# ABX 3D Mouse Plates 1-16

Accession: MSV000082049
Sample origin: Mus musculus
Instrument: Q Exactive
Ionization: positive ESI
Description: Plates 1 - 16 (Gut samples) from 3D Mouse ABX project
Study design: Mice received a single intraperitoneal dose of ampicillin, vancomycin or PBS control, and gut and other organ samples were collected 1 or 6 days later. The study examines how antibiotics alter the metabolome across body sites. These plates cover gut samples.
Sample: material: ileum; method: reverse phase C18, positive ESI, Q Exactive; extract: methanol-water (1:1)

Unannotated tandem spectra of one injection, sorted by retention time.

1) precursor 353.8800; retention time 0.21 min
MAJOR, over 20%: m/z 201.934, 206.056
MODERATE, 5 to 20%: m/z 104.107, 146.982, 185.960, 191.076, 207.015, 207.050

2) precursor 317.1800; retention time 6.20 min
MAJOR, over 20%: m/z 56.965, 317.179
MODERATE, 5 to 20%: m/z 78.021, 89.901
